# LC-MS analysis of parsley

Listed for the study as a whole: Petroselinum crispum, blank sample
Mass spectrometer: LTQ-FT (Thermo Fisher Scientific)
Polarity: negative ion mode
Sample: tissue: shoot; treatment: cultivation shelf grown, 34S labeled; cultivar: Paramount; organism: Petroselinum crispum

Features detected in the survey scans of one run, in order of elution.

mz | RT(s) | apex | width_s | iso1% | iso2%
699.251 | 2997 | 2.7e4 | 18 | 28 | -
1132.362 | 2997 | 2.6e4 | 14 | - | -
614.122 | 2997 | 2.3e4 | 37 | - | -
939.315 | 3000 | 1.1e5 | 12 | 38 | -
935.284 | 3000 | 1.1e5 | 16 | 46 | 16
575.141 | 3000 | 9.4e4 | 23 | - | -
753.391 | 3000 | 8.3e4 | 22 | 44 | -
842.174 | 3002 | 4.8e4 | 22 | 94 | -
626.120 | 3002 | 3.5e4 | 22 | - | -
1144.230 | 3002 | 2.9e4 | 14 | 90 | -
911.285 | 3002 | 2.9e4 | 12 | - | -
975.317 | 3004 | 6.5e4 | 16 | 56 | -
899.191 | 3004 | 5.1e4 | 16 | 53 | -
999.280 | 3004 | 4.3e4 | 16 | 56 | -
885.174 | 3004 | 2.8e4 | 18 | 83 | -
1073.161 | 3004 | 2.2e4 | 10 | - | -
1294.261 | 3006 | 8.2e4 | 10 | 118 | -
651.120 | 3006 | 7.0e4 | 20 | - | -
1093.248 | 3006 | 5.2e4 | 16 | 58 | 20
690.898 | 3006 | 3.2e4 | 16 | - | -
699.178 | 3006 | 3.0e4 | 22 | 51 | -
1082.251 | 3006 | 2.5e4 | 20 | - | -
576.144 | 3006 | 2.4e4 | 27 | - | -
751.778 | 3006 | 2.3e4 | 26 | - | -
1035.164 | 3008 | 6.5e4 | 18 | 85 | 14
445.208 | 3008 | 3.6e4 | 15 | - | -
614.133 | 3008 | 3.5e4 | 16 | - | -
1144.731 | 3008 | 3.1e4 | 14 | 86 | -
552.721 | 3008 | 3.0e4 | 16 | - | -
1035.143 | 3008 | 2.9e4 | 16 | 80 | -
1035.242 | 3008 | 2.8e4 | 16 | 64 | -
1199.479 | 3008 | 2.3e4 | 23 | 56 | -
963.317 | 3010 | 1.2e5 | 14 | 46 | -
793.257 | 3010 | 4.7e4 | 14 | 46 | -
501.162 | 3010 | 4.3e4 | 23 | - | -
1069.248 | 3010 | 3.3e4 | 23 | 70 | -
1360.286 | 3010 | 2.4e4 | 12 | 161 | -
481.229 | 3012 | 7.6e4 | 17 | 26 | -
975.244 | 3012 | 5.7e4 | 15 | 62 | 30
1081.248 | 3012 | 4.2e4 | 20 | - | -
739.188 | 3012 | 3.8e4 | 17 | 40 | -
999.338 | 3012 | 3.7e4 | 15 | 57 | -
1165.479 | 3013 | 4.6e4 | 11 | 63 | 20
1033.286 | 3013 | 2.3e4 | 15 | 46 | 37
573.125 | 3013 | 2.2e4 | 24 | - | -
447.224 | 3015 | 5.7e4 | 13 | 20 | -
1097.372 | 3015 | 2.5e4 | 15 | - | -
909.268 | 3015 | 2.3e4 | 22 | 44 | -
1107.436 | 3017 | 5.6e4 | 13 | 55 | -
515.177 | 3017 | 3.4e4 | 15 | - | -
1001.447 | 3017 | 2.8e4 | 11 | 63 | -
565.323 | 3017 | 2.8e4 | 17 | 28 | -
851.226 | 3017 | 2.6e4 | 15 | - | -
957.232 | 3019 | 3.4e4 | 13 | 49 | -
631.282 | 3019 | 3.2e4 | 13 | 37 | -
1203.364 | 3019 | 2.7e4 | 15 | 49 | -
977.295 | 3019 | 2.3e4 | 17 | 50 | -
705.203 | 3021 | 3.9e4 | 15 | 42 | -
459.187 | 3023 | 2.9e4 | 15 | 28 | -
573.255 | 3023 | 2.7e4 | 15 | - | -
489.198 | 3025 | 6.3e4 | 19 | 19 | -
609.146 | 3025 | 4.0e4 | 47 | - | -
761.229 | 3025 | 3.6e4 | 15 | 43 | -
563.141 | 3025 | 3.5e4 | 44 | 41 | -
709.177 | 3027 | 1.2e5 | 11 | 38 | 11
539.234 | 3027 | 3.3e4 | 13 | 29 | 40
1047.452 | 3027 | 2.2e4 | 15 | 65 | -
607.334 | 3028 | 5.1e4 | 20 | 28 | -
939.446 | 3028 | 2.3e4 | 11 | - | -
679.354 | 3030 | 5.3e4 | 16 | 35 | -
917.461 | 3032 | 7.7e4 | 12 | 41 | -
941.330 | 3032 | 7.6e4 | 15 | 35 | 16
1143.380 | 3032 | 5.2e4 | 13 | 56 | 24
913.430 | 3032 | 3.2e4 | 13 | 37 | -
1129.495 | 3034 | 2.3e4 | 12 | 79 | -
569.188 | 3036 | 7.1e4 | 14 | 30 | -
1253.287 | 3036 | 2.9e4 | 10 | 33 | -
1153.365 | 3036 | 2.3e4 | 12 | 66 | -
1071.300 | 3038 | 2.7e4 | 12 | 56 | -
1283.296 | 3040 | 5.7e4 | 11 | 61 | 26
1183.374 | 3040 | 5.0e4 | 12 | 66 | 25
691.188 | 3040 | 4.4e4 | 17 | 40 | -
647.292 | 3040 | 2.3e4 | 14 | 22 | -
467.156 | 3042 | 5.7e4 | 15 | 31 | -
605.318 | 3042 | 5.0e4 | 17 | 29 | -
969.269 | 3042 | 4.3e4 | 13 | 48 | -
853.242 | 3042 | 2.8e4 | 17 | 44 | -
577.214 | 3044 | 1.2e5 | 22 | 29 | -
681.130 | 3044 | 3.4e4 | 19 | 33 | -
647.272 | 3046 | 5.1e4 | 13 | 28 | -
651.156 | 3046 | 3.7e4 | 28 | - | -
1125.332 | 3046 | 3.0e4 | 24 | 57 | 18
751.376 | 3046 | 2.7e4 | 17 | 37 | -
533.224 | 3046 | 2.4e4 | 24 | 40 | -
553.250 | 3048 | 4.9e4 | 28 | - | -
761.230 | 3049 | 4.3e4 | 15 | 44 | -
639.230 | 3049 | 3.9e4 | 17 | 35 | -
1161.368 | 3051 | 3.3e4 | 18 | 66 | -
1193.375 | 3051 | 3.3e4 | 22 | 66 | -
1325.417 | 3051 | 2.6e4 | 14 | 69 | -
691.261 | 3053 | 4.5e4 | 18 | 36 | -
967.311 | 3053 | 4.1e4 | 20 | 49 | -
421.208 | 3053 | 3.3e4 | 16 | - | -
1157.506 | 3053 | 3.0e4 | 13 | 65 | -
1351.545 | 3053 | 2.9e4 | 13 | 91 | -
816.199 | 3053 | 2.6e4 | 14 | 67 | -
1111.225 | 3056 | 2.6e4 | 20 | 49 | -
551.344 | 3056 | 2.4e4 | 14 | - | -
1029.348 | 3058 | 6.9e4 | 22 | 50 | 20
547.203 | 3058 | 5.2e4 | 17 | 29 | -
1199.265 | 3058 | 5.0e4 | 42 | - | -
699.250 | 3058 | 3.1e4 | 19 | 33 | -
1313.271 | 3058 | 2.9e4 | 34 | - | -
1227.270 | 3060 | 7.7e4 | 23 | 57 | 25
1111.258 | 3060 | 4.2e4 | 33 | 58 | 24
1096.186 | 3062 | 4.3e4 | 13 | 19 | -
593.209 | 3062 | 3.6e4 | 17 | 30 | -
1021.264 | 3062 | 3.2e4 | 21 | 48 | -
1225.291 | 3062 | 2.4e4 | 21 | - | -
665.228 | 3062 | 2.3e4 | 21 | - | -
647.292 | 3062 | 2.2e4 | 17 | 36 | -
593.151 | 3065 | 4.4e4 | 18 | 31 | -
547.099 | 3065 | 3.3e4 | 19 | - | -
839.393 | 3066 | 4.6e4 | 65 | - | -
695.255 | 3066 | 3.9e4 | 14 | 33 | -
897.268 | 3066 | 3.1e4 | 14 | 39 | -
777.188 | 3068 | 6.5e4 | 18 | 41 | 10
971.342 | 3070 | 9.0e4 | 13 | 50 | 13
989.258 | 3070 | 7.4e4 | 14 | 56 | 13
1005.253 | 3070 | 5.6e4 | 13 | 49 | 16
397.150 | 3070 | 2.3e4 | 19 | 26 | -
599.198 | 3072 | 1.2e5 | 19 | 28 | 7
443.156 | 3072 | 3.6e4 | 17 | 40 | -
1091.289 | 3072 | 2.3e4 | 13 | 55 | 23
413.145 | 3074 | 8.9e4 | 17 | 20 | -
423.224 | 3074 | 7.9e4 | 17 | 21 | -
865.371 | 3074 | 4.7e4 | 13 | 38 | -
651.155 | 3074 | 3.0e4 | 20 | - | -
881.366 | 3074 | 2.8e4 | 13 | 38 | -
1073.374 | 3074 | 2.4e4 | 9 | - | -
466.199 | 3074 | 2.2e4 | 19 | 34 | -
565.323 | 3076 | 4.1e4 | 17 | 29 | -
993.289 | 3076 | 3.3e4 | 15 | 54 | -
767.371 | 3078 | 4.2e4 | 44 | 36 | -
689.302 | 3078 | 3.9e4 | 13 | 36 | -
482.233 | 3078 | 3.4e4 | 15 | - | -
849.247 | 3078 | 2.4e4 | 13 | 41 | -
855.200 | 3079 | 8.5e4 | 16 | 42 | 13
539.235 | 3079 | 8.2e4 | 23 | 28 | -
805.330 | 3079 | 8.0e4 | 16 | 42 | 11
889.371 | 3079 | 4.3e4 | 12 | 44 | -
905.367 | 3081 | 4.4e4 | 12 | 44 | -
605.318 | 3081 | 4.1e4 | 18 | 29 | -
929.460 | 3081 | 4.0e4 | 12 | 52 | -
987.466 | 3083 | 2.4e4 | 10 | 48 | -
586.260 | 3083 | 2.2e4 | 16 | - | -
483.200 | 3085 | 3.7e4 | 22 | 22 | 37
615.266 | 3085 | 2.3e4 | 14 | 33 | -
765.188 | 3090 | 2.9e4 | 16 | 35 | -
581.245 | 3092 | 2.7e4 | 24 | - | -
510.219 | 3094 | 9.3e4 | 22 | 27 | -
1097.373 | 3094 | 8.8e4 | 23 | 60 | 21
941.461 | 3094 | 7.2e4 | 12 | 47 | 12
767.204 | 3094 | 2.6e4 | 16 | 37 | -
577.287 | 3094 | 2.6e4 | 14 | - | -
961.241 | 3094 | 2.5e4 | 16 | - | -
614.150 | 3097 | 3.2e4 | 12 | - | -
979.311 | 3097 | 2.9e4 | 13 | 41 | -
577.214 | 3097 | 2.5e4 | 20 | - | -
614.159 | 3099 | 3.5e4 | 26 | - | -
681.370 | 3099 | 2.6e4 | 18 | - | -
459.200 | 3101 | 1.2e5 | 19 | - | -
1197.426 | 3101 | 4.7e4 | 14 | 69 | 31
690.912 | 3101 | 3.7e4 | 16 | - | -
941.330 | 3101 | 3.2e4 | 20 | 42 | -
1125.888 | 3101 | 3.1e4 | 29 | - | -
552.732 | 3101 | 2.9e4 | 10 | - | -
840.396 | 3101 | 2.5e4 | 26 | - | -
751.211 | 3101 | 2.5e4 | 22 | 70 | -
881.366 | 3103 | 8.8e4 | 14 | 43 | 12
1071.431 | 3103 | 8.2e4 | 13 | 63 | 20
291.181 | 3103 | 7.5e4 | 15 | - | -
469.218 | 3103 | 7.3e4 | 12 | 25 | -
549.125 | 3103 | 6.5e4 | 20 | - | -
1103.384 | 3103 | 6.2e4 | 20 | 62 | 14
1120.626 | 3103 | 5.6e4 | 24 | - | -
1124.128 | 3103 | 5.1e4 | 23 | - | -
563.838 | 3103 | 4.6e4 | 24 | - | -
461.197 | 3103 | 4.2e4 | 19 | - | -
1127.653 | 3103 | 4.0e4 | 24 | - | -
469.239 | 3103 | 4.0e4 | 17 | 24 | -
966.132 | 3103 | 3.4e4 | 17 | - | -
675.250 | 3103 | 3.3e4 | 18 | 131 | -
552.745 | 3103 | 3.2e4 | 17 | - | -
837.376 | 3103 | 3.1e4 | 19 | 47 | -
1381.831 | 3103 | 3.0e4 | 27 | - | -
469.213 | 3103 | 2.9e4 | 15 | - | -
1105.475 | 3103 | 2.9e4 | 22 | - | -
789.637 | 3103 | 2.8e4 | 20 | - | -
516.234 | 3103 | 2.4e4 | 19 | - | -
